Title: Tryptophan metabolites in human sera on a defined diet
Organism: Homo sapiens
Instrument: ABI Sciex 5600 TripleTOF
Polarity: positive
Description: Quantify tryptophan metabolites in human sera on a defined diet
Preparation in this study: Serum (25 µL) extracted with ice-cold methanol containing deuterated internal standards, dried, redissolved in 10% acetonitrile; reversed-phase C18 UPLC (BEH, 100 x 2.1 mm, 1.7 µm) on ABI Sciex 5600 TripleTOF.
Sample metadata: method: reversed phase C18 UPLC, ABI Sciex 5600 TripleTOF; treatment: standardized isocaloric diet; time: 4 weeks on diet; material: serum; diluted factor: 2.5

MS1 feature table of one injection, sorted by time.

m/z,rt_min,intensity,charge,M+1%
181.140,6.63,8.0e1,-,-
413.316,6.63,7.3e1,-,-
141.083,6.63,6.6e1,-,-
235.120,6.63,6.2e1,-,-
81.944,6.63,6.1e1,-,-
111.126,6.63,4.7e1,-,-
182.140,6.63,4.3e1,-,-
421.292,6.67,5.4e2,-,-
279.122,6.67,1.3e2,-,-
113.069,6.67,1.1e2,-,-
142.135,6.67,4.8e1,-,-
138.000,6.67,4.8e1,-,-
221.105,6.71,6.0e2,-,-
109.110,6.71,5.0e2,-,-
193.104,6.71,3.7e2,-,-
179.087,6.71,3.7e2,-,-
167.122,6.71,3.0e2,-,-
369.396,6.71,2.3e2,-,-
358.241,6.71,1.4e2,-,-
242.132,6.71,1.4e2,-,-
218.951,6.71,1.3e2,-,-
255.186,6.71,1.3e2,-,-
221.140,6.71,1.2e2,-,-
157.099,6.71,1.1e2,-,-
177.108,6.71,9.6e1,-,-
243.909,6.71,9.5e1,-,-
206.106,6.71,8.8e1,-,-
81.076,6.71,6.9e1,-,-
100.941,6.71,6.1e1,-,-
200.094,6.71,5.7e1,-,-
175.051,6.75,6.8e2,-,-
155.085,6.75,6.1e2,-,-
227.046,6.75,3.7e2,-,-
181.103,6.75,2.8e2,-,-
146.073,6.75,2.3e2,-,-
313.178,6.75,1.4e2,-,-
131.979,6.75,9.9e1,-,-
109.074,6.75,9.8e1,-,-
158.096,6.75,9.1e1,-,-
137.109,6.79,5.8e2,-,-
119.096,6.79,3.7e2,-,-
225.134,6.79,3.6e2,-,-
325.258,6.79,3.4e2,-,-
126.973,6.79,3.0e2,-,-
208.151,6.79,2.7e2,-,-
327.112,6.79,2.4e2,-,-
203.074,6.79,2.4e2,-,-
186.168,6.79,2.2e2,-,-
169.140,6.79,2.0e2,-,-
370.319,6.79,1.9e2,-,-
253.168,6.79,1.9e2,-,-
182.100,6.79,1.7e2,-,-
141.001,6.79,1.6e2,-,-
158.018,6.79,1.6e2,-,-
235.196,6.79,1.6e2,-,-
127.086,6.79,1.5e2,-,-
191.955,6.79,1.5e2,-,-
138.991,6.79,1.4e2,-,-
90.514,6.79,1.3e2,-,-
237.134,6.79,1.3e2,-,-
143.095,6.79,1.3e2,-,-
156.121,6.79,1.2e2,-,-
154.982,6.79,1.1e2,-,-
255.147,6.79,9.9e1,-,-
125.976,6.79,9.7e1,-,-
140.000,6.79,9.1e1,-,-
166.069,6.79,8.4e1,-,-
207.158,6.79,8.0e1,-,-
99.956,6.79,8.0e1,-,-
118.949,6.79,7.4e1,-,-
102.963,6.79,4.4e1,-,-
139.124,6.83,1.8e2,-,-
108.090,6.83,1.2e2,-,-
121.112,6.86,1.4e2,-,-
227.152,6.90,2.2e2,-,-
249.136,6.90,1.9e2,-,-
221.177,6.90,6.3e1,-,-
160.111,6.90,6.0e1,-,-
132.976,6.90,5.5e1,-,-
101.948,6.90,5.4e1,-,-
68.998,6.90,5.3e1,-,-
56.015,6.90,4.9e1,-,-
239.113,6.94,4.6e2,-,-
96.051,6.94,1.4e2,-,-
273.197,6.98,6.2e2,1,21
229.165,6.98,2.4e2,-,-
197.099,6.98,1.9e2,-,-
251.212,6.98,9.3e1,-,-
115.098,6.98,7.5e1,-,-
310.236,7.02,6.0e2,-,-
199.115,7.02,2.2e2,-,-
241.095,7.02,1.5e2,-,-
253.132,7.02,1.0e2,-,-
177.072,7.02,8.5e1,-,-
155.096,7.02,6.1e1,-,-
209.962,7.02,5.8e1,-,-
267.148,7.06,2.4e2,-,-
149.059,7.06,2.3e2,-,-
361.224,7.06,1.5e2,-,-
178.141,7.06,1.3e2,-,-
154.103,7.06,8.5e1,-,-
115.950,7.06,7.3e1,-,-
275.918,7.06,6.5e1,-,-
201.980,7.06,6.0e1,-,-
243.145,7.06,5.6e1,-,-
170.170,7.09,5.1e2,-,-
153.141,7.09,3.7e2,-,-
135.129,7.09,1.6e2,-,-
235.017,7.13,2.0e2,-,-
221.983,7.13,1.0e2,-,-
305.189,7.13,6.3e1,-,-
139.974,7.13,6.0e1,-,-
144.009,7.13,4.5e1,-,-
198.169,7.17,2.3e2,-,-
386.319,7.17,8.1e1,-,-
79.003,7.17,2.8e1,-,-
391.275,7.21,3.3e2,-,-
264.185,7.21,1.0e2,-,-
392.283,7.21,7.0e1,-,-
108.970,7.21,5.5e1,-,-
156.116,7.21,5.3e1,-,-
132.056,7.25,6.2e2,-,-
233.002,7.25,5.3e2,-,-
341.148,7.25,4.2e2,-,-
319.164,7.25,3.4e2,-,-
369.291,7.25,1.3e2,-,-
241.909,7.25,8.6e1,-,-
218.949,7.25,5.6e1,-,-
171.096,7.25,5.1e1,-,-
251.121,7.25,5.0e1,-,-
358.243,7.25,4.6e1,-,-
64.002,7.25,4.2e1,-,-
219.161,7.32,1.4e2,-,-
128.081,7.32,5.9e1,-,-
317.228,7.36,4.5e2,-,-
405.255,7.36,1.9e2,-,-
226.204,7.36,1.1e2,-,-
329.195,7.36,1.1e2,-,-
369.389,7.36,1.1e2,-,-
137.108,7.40,3.3e2,-,-
81.075,7.40,2.7e2,-,-
79.059,7.40,2.5e2,-,-
91.061,7.40,2.4e2,-,-
55.057,7.40,2.4e2,-,-
279.121,7.40,1.6e2,-,-
167.121,7.40,1.0e2,-,-
59.053,7.40,6.6e1,-,-
83.091,7.44,6.7e2,-,-
141.104,7.44,3.0e2,-,-
139.088,7.44,2.6e2,-,-
167.085,7.44,2.4e2,-,-
182.106,7.44,1.5e2,-,-
191.127,7.44,1.3e2,-,-
90.953,7.44,9.5e1,-,-
121.075,7.44,8.2e1,-,-
218.120,7.44,7.4e1,-,-
289.089,7.52,7.2e2,-,-
277.131,7.52,6.9e2,-,-
268.181,7.52,5.8e2,-,-
83.055,7.52,5.3e2,-,-
328.116,7.52,4.8e2,-,-
237.135,7.52,4.4e2,-,-
179.124,7.52,3.2e2,-,-
318.233,7.52,7.8e1,-,-
312.268,7.52,7.3e1,-,-
143.047,7.52,7.0e1,-,-
293.169,7.55,3.3e2,-,-
225.135,7.55,2.2e2,-,-
158.102,7.55,1.6e2,-,-
234.006,7.55,1.5e2,-,-
149.106,7.55,1.3e2,-,-
123.062,7.55,9.3e1,-,-
323.183,7.55,6.9e1,-,-
435.306,7.59,7.4e2,-,-
226.165,7.59,6.6e2,-,-
242.165,7.59,2.8e2,-,-
351.193,7.59,2.4e2,-,-
301.176,7.59,2.2e2,-,-
279.188,7.59,1.4e2,-,-
171.164,7.59,8.8e1,-,-
125.998,7.59,7.5e1,-,-
259.183,7.63,6.6e2,-,-
151.125,7.63,6.5e2,-,-
243.147,7.63,6.3e2,-,-
139.124,7.63,5.9e2,-,-
362.265,7.63,5.8e2,-,-
133.113,7.63,5.4e2,-,-
123.127,7.63,4.4e2,-,-
81.075,7.63,4.3e2,-,-
355.145,7.63,3.5e2,-,-
136.074,7.63,3.4e2,-,-
339.274,7.63,2.9e2,-,-
85.071,7.63,2.8e2,-,-
98.991,7.63,2.3e2,-,-
91.061,7.63,1.9e2,-,-
199.114,7.63,1.7e2,-,-
249.138,7.63,1.0e2,-,-
97.072,7.63,9.8e1,-,-
163.091,7.63,9.3e1,-,-
154.104,7.63,6.6e1,-,-
95.093,7.67,6.9e2,-,-
361.260,7.67,6.5e2,-,-
141.104,7.67,5.2e2,-,-
105.079,7.67,4.2e2,-,-
257.162,7.67,2.2e2,-,-
356.304,7.67,6.1e1,-,-
56.054,7.71,2.8e2,-,-
140.998,7.71,2.0e2,-,-
86.067,7.71,9.9e1,-,-
207.122,7.75,1.3e2,-,-
161.111,7.75,1.1e2,-,-
198.168,7.78,4.8e2,-,-
278.203,7.78,3.3e2,-,-
223.155,7.78,2.3e2,-,-
183.097,7.78,1.5e2,-,-
167.124,7.78,1.2e2,-,-
188.073,7.78,6.4e1,-,-
158.095,7.78,4.5e1,-,-
194.135,7.82,5.2e2,-,-
479.340,7.82,5.1e2,-,-
322.256,7.82,4.2e2,-,-
241.168,7.82,3.7e2,-,-
199.153,7.82,2.3e2,-,-
301.182,7.82,2.2e2,-,-
449.289,7.82,1.9e2,-,-
279.125,7.82,1.8e2,-,-
474.383,7.82,1.7e2,-,-
371.143,7.82,1.5e2,-,-
457.352,7.82,1.4e2,-,-
279.151,7.82,1.3e2,-,-
349.223,7.82,1.2e2,-,-
359.244,7.82,1.1e2,-,-
270.308,7.82,9.2e1,-,-
143.121,7.82,7.1e1,-,-
285.199,7.82,6.9e1,-,-
210.132,7.86,4.9e2,-,-
172.149,7.86,3.5e2,-,-
253.170,7.86,3.1e2,-,-
208.967,7.86,2.7e2,-,-
235.119,7.86,2.1e2,-,-
367.344,7.86,9.5e1,-,-
275.917,7.86,7.9e1,-,-
351.345,7.86,7.4e1,-,-
171.014,7.86,5.6e1,-,-
139.999,7.86,5.4e1,-,-
125.071,7.86,5.0e1,-,-
139.051,7.86,5.0e1,-,-
355.108,7.86,4.6e1,-,-
139.124,7.90,5.7e2,-,-
166.102,7.90,1.4e2,-,-
104.079,7.90,9.1e1,-,-
392.331,7.94,8.8e1,-,-
250.202,7.94,7.7e1,-,-
90.953,7.94,6.5e1,-,-
115.974,7.98,4.7e2,-,-
190.952,7.98,3.8e2,-,-
126.974,7.98,3.8e2,-,-
195.932,7.98,3.2e2,-,-
313.180,7.98,2.6e2,-,-
229.168,7.98,2.6e2,-,-
141.001,7.98,1.9e2,-,-
128.980,7.98,1.8e2,-,-
161.027,7.98,1.7e2,-,-
125.996,7.98,1.5e2,-,-
291.149,7.98,1.4e2,-,-
138.991,7.98,1.4e2,-,-
132.014,7.98,1.3e2,-,-
123.066,7.98,1.3e2,-,-
193.102,7.98,1.1e2,-,-
228.220,7.98,1.1e2,-,-
144.010,7.98,9.6e1,-,-
224.091,7.98,9.3e1,-,-
154.982,7.98,6.6e1,-,-
97.973,8.01,2.6e2,-,-
269.164,8.01,2.3e2,-,-
241.129,8.01,1.4e2,-,-
265.134,8.01,1.4e2,-,-
171.096,8.01,9.2e1,-,-
124.976,8.05,5.5e2,-,-
233.105,8.05,4.9e2,-,-
129.078,8.05,4.8e2,-,-
327.180,8.05,4.6e2,-,-
391.328,8.05,3.9e2,-,-
383.308,8.05,3.8e2,-,-
413.313,8.05,3.7e2,-,-
187.077,8.05,2.7e2,-,-
159.978,8.05,2.7e2,-,-
99.976,8.05,2.5e2,-,-
97.961,8.05,2.2e2,-,-
125.975,8.05,2.2e2,-,-
371.357,8.05,2.2e2,-,-
243.153,8.05,2.0e2,-,-
137.075,8.05,2.0e2,-,-
149.073,8.05,1.9e2,-,-
122.974,8.05,1.9e2,-,-
263.155,8.05,1.8e2,-,-
84.051,8.05,1.8e2,-,-
235.122,8.05,1.7e2,-,-
110.969,8.05,1.5e2,-,-
280.221,8.05,1.4e2,-,-
140.082,8.05,1.3e2,-,-
102.099,8.05,1.1e2,-,-
86.103,8.05,7.8e1,-,-
143.046,8.05,6.7e1,-,-
135.958,8.05,6.6e1,-,-
155.121,8.09,6.9e2,-,-
117.945,8.09,6.1e2,-,-
85.947,8.09,7.8e1,-,-
82.019,8.09,4.7e1,-,-
217.129,8.13,4.7e2,-,-
213.132,8.13,3.7e2,-,-
241.277,8.13,3.0e2,-,-
403.276,8.13,2.9e2,-,-
128.962,8.13,2.9e2,-,-
153.106,8.13,2.7e2,-,-
167.933,8.13,1.7e2,-,-
197.100,8.13,1.7e2,-,-
191.124,8.13,1.7e2,-,-
135.092,8.13,1.6e2,-,-
261.152,8.13,1.5e2,-,-
225.280,8.13,1.4e2,-,-
145.967,8.13,1.3e2,-,-
203.074,8.13,1.2e2,-,-
99.956,8.13,1.2e2,-,-
130.098,8.13,1.1e2,-,-
131.979,8.13,9.4e1,-,-
307.186,8.13,9.1e1,-,-
116.080,8.13,6.1e1,-,-
129.985,8.13,5.9e1,-,-
139.088,8.17,6.5e2,-,-
163.127,8.17,4.9e2,-,-
181.141,8.17,4.9e2,-,-
311.181,8.17,3.5e2,-,-
271.183,8.17,3.1e2,-,-
245.163,8.17,2.4e2,-,-
107.094,8.17,2.2e2,-,-
93.077,8.17,1.5e2,-,-
157.099,8.17,1.4e2,-,-
305.191,8.17,1.2e2,-,-
325.197,8.17,1.2e2,-,-
141.069,8.17,9.9e1,-,-
355.147,8.17,8.1e1,-,-
258.916,8.17,6.6e1,-,-
281.168,8.24,3.7e2,-,-
222.170,8.24,3.5e2,-,-
133.112,8.24,3.0e2,-,-
69.998,8.24,2.5e2,-,-
270.309,8.24,6.9e1,-,-
132.975,8.24,6.9e1,-,-
101.949,8.24,4.5e1,-,-
141.971,8.28,3.2e2,-,-
208.965,8.28,2.9e2,-,-
383.340,8.28,2.6e2,-,-
183.119,8.28,2.6e2,-,-
220.201,8.28,2.5e2,-,-
353.356,8.28,2.3e2,-,-
293.170,8.28,2.2e2,-,-
239.115,8.28,2.2e2,-,-
209.137,8.28,1.9e2,-,-
144.115,8.28,1.8e2,-,-
444.366,8.28,1.6e2,-,-
110.069,8.28,1.4e2,-,-
113.044,8.28,1.3e2,-,-
116.985,8.28,1.3e2,-,-
99.052,8.28,1.3e2,-,-
163.089,8.28,1.2e2,-,-
144.078,8.28,1.1e2,-,-
166.103,8.28,1.1e2,-,-
107.959,8.28,1.1e2,-,-
109.073,8.28,1.1e2,-,-
201.029,8.28,8.9e1,-,-
175.994,8.28,8.9e1,-,-
135.056,8.28,8.2e1,-,-
167.123,8.28,7.8e1,-,-
100.940,8.28,6.3e1,-,-
178.140,8.28,6.3e1,-,-
158.169,8.28,5.9e1,-,-
184.902,8.28,5.9e1,-,-
115.951,8.28,5.1e1,-,-
449.324,8.32,5.9e2,1,41
81.075,8.32,1.3e2,-,-
123.062,8.32,1.3e2,-,-
79.059,8.32,1.1e2,-,-
223.087,8.32,7.2e1,-,-
186.003,8.32,5.4e1,-,-
221.175,8.36,4.9e2,-,-
236.194,8.36,4.8e2,-,-
118.096,8.36,4.7e2,-,-
173.096,8.36,4.5e2,-,-
170.134,8.36,4.3e2,-,-
335.162,8.36,4.1e2,-,-
113.972,8.36,3.9e2,-,-
427.341,8.36,3.3e2,-,-
187.080,8.36,3.2e2,-,-
99.976,8.36,3.2e2,-,-
313.177,8.36,2.8e2,-,-
97.072,8.36,2.6e2,-,-
239.261,8.36,2.4e2,-,-
279.120,8.36,2.2e2,-,-
158.131,8.36,2.0e2,-,-
